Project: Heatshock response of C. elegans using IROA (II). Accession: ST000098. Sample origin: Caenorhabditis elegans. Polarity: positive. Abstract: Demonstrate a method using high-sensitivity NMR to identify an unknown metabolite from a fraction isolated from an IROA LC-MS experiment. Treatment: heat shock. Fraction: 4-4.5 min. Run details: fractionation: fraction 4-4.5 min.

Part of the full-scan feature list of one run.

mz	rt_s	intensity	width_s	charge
195.1452	230	6.8e5	2	-
210.2089	230	6.7e5	3	-
209.2054	230	6.5e5	3	-
149.1574	230	6.3e5	2	-
118.5916	230	6.3e5	2	-
190.1079	230	6.2e5	2	-
238.1822	230	5.5e5	2	-
125.1134	230	5.4e5	3	-
207.1989	230	5.3e5	2	-
183.0846	230	5.1e5	2	-
119.0933	230	4.8e5	2	-
132.1309	230	4.7e5	11	-
198.1602	230	4.6e6	3	-
205.1836	230	4.3e6	3	-
199.1634	230	3.8e6	3	-
116.1434	230	3.2e6	10	-
200.1667	230	2.9e6	3	-
207.1902	230	2.4e6	3	-
171.1318	230	2.2e6	2	-
204.1803	230	1.8e6	3	-
167.1181	230	1.5e6	2	-
170.1286	230	1.3e6	2	-
177.1523	230	1.2e6	2	-
287.2254	230	1.0e6	2	-
172.1350	230	8.3e5	2	-
288.2317	230	7.7e5	2	-
185.1286	230	7.3e5	3	-
189.1419	230	7.0e5	2	-
204.1886	230	6.9e5	3	-
181.1392	230	6.6e5	3	-
178.1557	230	6.3e5	3	-
180.1360	230	5.8e5	4	-
108.0808	230	5.3e5	10	-
124.6118	230	5.2e5	2	-
274.1876	230	5.0e5	2	-
121.0842	230	4.9e5	3	-
356.1563	230	4.9e5	1	-
156.0701	231	3.9e6	3	1
161.5974	231	3.1e6	2	-
166.1125	231	3.1e6	3	2
331.2175	231	2.7e6	2	1
322.1873	231	2.5e6	2	-
206.1868	231	2.5e6	3	-
177.1426	231	2.4e6	2	-
164.6075	231	2.3e6	2	-
291.1223	231	2.3e6	3	-
236.1426	231	2.1e6	2	-
201.1701	231	2.1e6	3	-
162.0991	231	2.0e6	3	-
323.1908	231	1.9e6	2	1
169.1223	231	1.9e6	2	-
181.1472	231	1.8e6	3	-
328.2075	231	1.7e6	2	-
165.6108	231	1.6e6	2	-
199.1246	231	1.5e6	2	-
182.1594	231	1.4e6	2	-
234.1360	231	1.4e6	2	-
197.1090	231	1.4e6	2	-
178.1646	231	1.4e6	2	-
120.0808	231	1.3e6	3	-
180.1438	231	1.3e6	3	-
330.2142	231	1.3e6	2	-
128.1076	231	1.2e6	3	-
337.2375	231	1.2e6	2	-
165.1091	231	1.2e6	3	-
235.1392	231	1.2e6	2	-
237.1458	231	1.1e6	2	-
329.2109	231	1.1e6	2	-
238.1492	231	1.1e6	3	-
202.1734	231	9.9e5	3	-
175.1194	231	9.7e5	3	-
201.1312	231	9.5e5	2	-
233.1326	231	9.3e5	2	-
167.1395	231	9.1e5	2	-
289.1155	231	9.1e5	3	-
203.1293	231	8.7e5	2	-
164.1058	231	8.5e5	2	-
174.5345	231	8.2e5	3	-
200.1282	231	8.0e5	2	-
570.2408	231	7.8e5	2	-
162.6006	231	7.7e5	3	-
239.1526	231	6.9e5	2	-
202.1257	231	6.5e5	2	-
176.1488	231	6.4e5	2	-
168.1189	231	6.2e5	2	-
265.2023	231	6.2e5	3	-
180.1527	231	6.2e5	2	-
335.2307	231	6.0e5	2	-
327.2041	231	5.9e5	3	-
261.1810	231	5.7e5	3	-
271.2224	231	5.2e5	2	-
302.1098	231	5.1e5	4	-
127.1044	231	4.8e5	2	-
292.1256	231	5.3e6	3	-
174.1238	231	4.9e6	2	-
172.1444	231	3.5e6	2	-
162.1140	231	3.4e6	2	-
153.0600	231	3.0e6	3	1
196.1057	231	2.9e6	2	-
179.1679	231	2.9e6	2	-
158.1005	231	2.8e6	2	-
176.1305	231	2.7e6	2	-
179.1405	231	2.7e6	2	-
562.2139	231	2.4e6	3	-
175.1271	231	2.2e6	2	-
173.1478	231	1.9e6	2	-
179.1493	231	1.8e6	2	-
198.1125	231	1.7e6	2	-
201.1226	231	1.6e6	2	-
164.1208	231	1.6e6	2	-
561.2105	231	1.5e6	3	-
168.6208	231	1.5e6	2	-
290.1188	231	1.3e6	3	-
178.1460	231	1.3e6	2	-
151.0900	231	1.3e6	2	-
571.2444	231	1.3e6	2	-
161.1107	231	1.2e6	2	-
336.2342	231	1.2e6	2	-
115.0867	231	1.1e6	2	-
163.1173	231	1.1e6	2	-
572.2482	231	1.1e6	2	-
272.2257	231	1.1e6	3	1
147.0765	231	1.0e6	2	-
177.1339	231	9.2e5	2	-
178.1372	231	9.0e5	2	-
184.1661	231	9.0e5	2	-
282.1448	231	8.5e5	2	-
143.0716	231	8.2e5	7	-
180.1713	231	7.0e5	2	-
554.1890	231	6.9e5	2	1
240.1533	231	6.9e5	2	-
448.3382	231	6.7e5	3	-
147.0602	231	6.5e5	2	-
200.1190	231	6.0e5	2	-
183.1629	231	5.8e5	2	-
206.1579	231	5.2e5	2	-
199.1158	231	5.2e5	2	-
283.1486	231	4.9e5	3	-
539.1770	231	5.0e6	2	1
545.1963	231	3.7e6	3	-
143.0596	231	2.3e6	3	-
563.2182	231	1.8e6	3	1
543.1899	231	1.2e6	3	-
208.1936	231	1.2e6	3	-
553.1844	231	1.1e6	2	-
449.3416	231	9.8e5	2	1
273.1014	231	9.6e5	3	-
542.1863	231	9.6e5	2	-
203.1769	231	8.7e5	3	-
242.2628	231	8.6e5	3	-
552.1804	231	8.3e5	2	-
290.1714	231	8.1e5	2	-
237.1347	231	7.3e5	1	-
241.2595	231	6.4e5	3	-
560.2070	231	6.1e5	2	-
376.2183	231	5.9e5	4	-
120.1034	231	5.5e5	2	-
569.2368	231	4.9e5	2	-
288.1121	231	4.8e5	2	-
557.2371	232	5.1e6	2	1
232.1290	232	5.0e6	3	-
555.2300	232	4.4e6	2	-
275.1081	232	3.5e6	3	-
554.2265	232	3.0e6	2	-
274.1047	232	2.7e6	3	-
231.1256	232	2.7e6	3	-
544.1931	232	2.0e6	3	-
199.1806	232	1.8e6	3	-
553.2231	232	1.7e6	3	-
552.2197	232	1.1e6	3	-
230.2225	232	1.0e6	3	-
280.1194	232	6.9e5	3	-
231.2261	232	6.6e5	3	-
559.1515	232	5.3e5	2	-
579.2186	232	5.2e5	3	-
500.2103	232	5.1e5	2	-
221.0921	232	5.5e6	3	-
222.0954	232	3.0e6	3	-
569.1851	232	1.5e6	3	-
187.1150	232	1.3e6	2	-
230.1223	232	1.0e6	3	-
223.0987	232	9.8e5	3	-
570.1893	232	9.3e5	3	-
551.2165	232	9.2e5	3	-
214.1184	232	8.9e5	3	-
568.1812	232	8.4e5	3	-
560.1554	232	7.4e5	3	-
561.1595	232	5.6e5	3	-
283.1283	232	5.4e5	2	-
436.1230	232	5.3e5	2	-
499.2063	232	5.2e5	2	-
213.1154	232	5.2e5	2	-
161.1195	232	3.9e6	3	-
181.0948	232	3.7e6	3	-
162.1228	232	2.5e6	3	-
105.0926	232	1.5e6	3	-
117.1023	232	1.4e6	3	-
343.0625	232	1.4e6	3	-
182.0981	232	1.3e6	3	-
334.5821	232	1.1e6	3	-
122.1191	232	1.1e6	2	-
409.0942	232	1.0e6	3	-
294.2232	232	1.0e6	3	-
82.0653	232	9.7e5	24	-
173.1286	232	9.2e5	3	-
186.1118	232	7.8e5	3	-
339.5991	232	6.9e5	3	-
204.1708	232	6.8e5	3	-
668.1574	232	5.9e5	2	-
282.6264	232	5.5e5	2	-
578.2145	232	5.3e5	3	-
183.1027	232	5.2e5	7	-
163.1263	232	5.0e6	3	-
291.0699	232	4.4e6	4	-
300.1001	232	2.0e6	4	-
100.0757	232	1.4e6	3	-
278.6130	232	8.3e5	2	-
179.5512	232	7.4e5	3	-
99.0917	232	6.1e5	2	-
162.0583	232	5.9e5	3	-
211.1941	232	5.8e5	2	-
104.1085	232	5.1e5	2	-
338.5956	232	5.0e5	2	-
104.0892	232	4.8e5	2	-
223.1555	233	5.8e6	3	-
222.1522	233	3.7e6	3	-
132.1020	233	3.4e6	3	-
102.0915	233	3.3e6	23	-
139.0584	233	3.2e6	9	-
301.1035	233	2.9e6	4	-
292.0733	233	2.4e6	4	-
138.1221	233	1.2e6	3	-
133.1053	233	1.0e6	3	-
85.0280	233	8.5e5	3	-
335.0835	233	8.4e5	3	-
217.1339	233	7.9e5	2	-
339.0973	233	7.5e5	3	-
140.0617	233	7.1e5	8	-
137.1188	233	6.9e5	3	-
286.8403	233	6.6e5	2	-
244.2019	233	5.8e5	2	-
89.0414	233	5.6e5	3	-
181.6434	233	5.5e5	2	-
144.0751	233	4.0e6	36	-
361.0730	233	2.6e6	2	1
392.1143	233	1.1e6	2	-
393.1177	233	1.1e6	2	-
299.0967	233	8.3e5	4	-
288.2029	233	7.5e5	4	-
245.0589	233	7.0e5	2	-
286.5059	233	6.7e5	2	-
80.0496	233	6.5e5	25	-
161.0710	233	2.9e6	3	-
111.0392	233	1.9e6	14	-
380.0741	233	1.4e6	3	-
381.0774	233	1.0e6	2	-
246.1203	233	7.0e5	3	-
456.1684	233	7.0e5	1	-
391.1110	233	5.8e5	2	-
168.1437	233	5.6e5	2	-
334.5174	233	5.2e5	2	-
217.1549	233	5.0e5	2	-
257.1132	233	5.0e5	2	-
192.1722	234	3.1e6	2	-
167.0911	234	2.8e6	2	-
369.1474	234	2.0e6	2	-
244.1136	234	1.9e6	3	1
238.0935	234	1.9e6	3	-
175.0607	234	1.4e6	3	-
165.1251	234	1.3e6	3	-
327.1219	234	1.2e6	2	-
191.1687	234	1.2e6	2	-
334.8516	234	1.2e6	2	3
243.1103	234	1.1e6	3	-
609.2335	234	9.8e5	3	-
241.1034	234	8.4e5	4	-
162.0740	234	8.0e5	2	-
375.1676	234	7.9e5	2	-
368.1440	234	7.3e5	2	-
184.0606	234	7.1e5	2	-
239.0964	234	7.1e5	4	-
610.2366	234	6.9e5	2	-
501.7742	234	6.6e5	2	2
364.1306	234	6.3e5	2	-
202.0755	234	6.1e5	2	-
328.1253	234	5.8e5	2	-
247.1235	234	5.7e5	3	-
197.0590	234	5.6e5	2	-
174.5590	234	5.5e5	2	-
172.5522	234	5.0e5	2	-
163.5526	234	4.7e5	2	-
160.1081	234	2.7e6	2	-
203.0791	234	2.5e6	2	-
199.0656	234	2.2e6	2	1
189.0843	234	1.5e6	2	-
261.1446	234	1.4e6	2	-
267.1646	234	1.3e6	2	-
266.1611	234	1.2e6	3	-
608.2301	234	1.1e6	3	-
172.0506	234	1.0e6	3	-
204.0493	234	1.0e6	2	-
363.1271	234	9.3e5	2	-
210.0694	234	8.1e5	2	-
179.1287	234	7.7e5	3	-
262.1482	234	7.5e5	4	-
244.1287	234	7.0e5	2	-
187.6570	234	6.9e5	3	-
374.1640	234	6.6e5	1	-
307.0460	234	6.6e5	2	-
313.0662	234	6.4e5	2	-
359.2401	234	5.1e5	2	-
179.6303	234	5.1e5	3	-
272.1812	234	4.8e5	2	-
361.1385	234	4.8e5	1	-
289.2167	234	6.4e5	3	2
265.1579	234	5.7e5	2	-
347.2274	234	5.4e5	3	-
209.0934	235	2.8e6	3	-
208.0900	235	1.4e6	2	-
184.1014	235	1.2e6	2	-
89.5070	235	8.1e5	20	-
89.0597	235	2.2e6	2	-
254.1611	235	5.9e5	3	-
294.1479	235	5.7e5	3	-
107.0703	235	4.9e5	3	-
133.0860	235	2.0e6	2	-
333.1090	235	1.7e6	3	-
290.1346	235	1.3e6	3	-
292.1413	235	1.2e6	3	-
322.1640	235	1.2e6	2	-
321.1606	235	1.1e6	2	-
144.0657	235	1.1e6	3	-
322.0977	235	1.1e6	3	2
293.1446	235	1.0e6	2	-
296.1548	235	9.8e5	3	-
291.1380	235	9.6e5	3	-
298.1614	235	8.6e5	2	-
216.8261	235	7.8e5	3	-
150.0858	235	7.3e5	2	-
153.0408	235	7.2e5	3	-
295.1514	235	7.2e5	2	-
242.1863	235	6.7e5	2	-
329.1280	235	6.5e5	3	-
320.1573	235	6.3e5	2	-
249.2098	235	6.1e5	2	-
297.1582	235	6.1e5	2	-
158.0577	235	6.1e5	2	-
314.1839	235	6.1e5	3	-
245.1964	235	5.9e5	2	-
251.2165	235	5.3e5	2	-
315.1871	235	5.2e5	3	-
295.1163	235	4.9e5	2	-
272.1985	236	5.6e6	3	-
311.1271	236	5.2e6	2	-
209.1592	236	4.7e6	2	-
181.0643	236	4.6e6	3	-
312.1305	236	2.8e6	2	1
206.1492	236	2.2e6	2	-
208.1559	236	1.9e6	2	-
217.8295	236	1.8e6	3	3
271.1952	236	1.8e6	3	-
212.1693	236	1.7e6	2	-
325.7387	236	1.4e6	3	-
217.1605	236	1.4e6	3	-
210.1627	236	1.3e6	2	-
269.1883	236	1.3e6	3	-
211.1659	236	1.1e6	2	-
207.1526	236	1.1e6	2	-
334.1124	236	8.9e5	2	-
304.1496	236	8.1e5	5	-
209.1338	236	8.1e5	3	-
160.0799	236	7.9e5	2	-
285.0830	236	7.6e5	3	-
324.7355	236	7.2e5	3	-
209.4681	236	6.0e5	3	-
211.1467	236	5.4e5	5	-
305.1533	236	5.2e5	3	-
366.1692	236	5.2e5	2	-
310.1767	236	4.9e5	3	-
196.1138	236	4.2e6	2	1
181.0973	236	2.6e6	2	-
217.4950	236	1.9e6	3	-
185.1108	236	1.4e6	2	-
199.1204	236	1.3e6	2	-
182.1008	236	1.1e6	2	-
270.1918	236	1.0e6	3	-
313.1968	236	1.0e6	3	2
312.6953	236	7.1e5	2	-
159.0766	236	7.1e5	2	-
268.1849	236	6.8e5	3	-
219.0863	236	6.5e5	2	-
400.1815	236	6.0e5	2	-
267.1817	236	5.6e5	3	-
216.1569	236	5.4e5	3	-
186.1139	236	1.8e6	2	-
196.1473	236	1.6e6	3	-
326.2403	236	1.5e6	3	2
398.1319	236	1.4e6	3	-
397.1287	236	1.3e6	3	-
388.0987	236	1.3e6	2	1
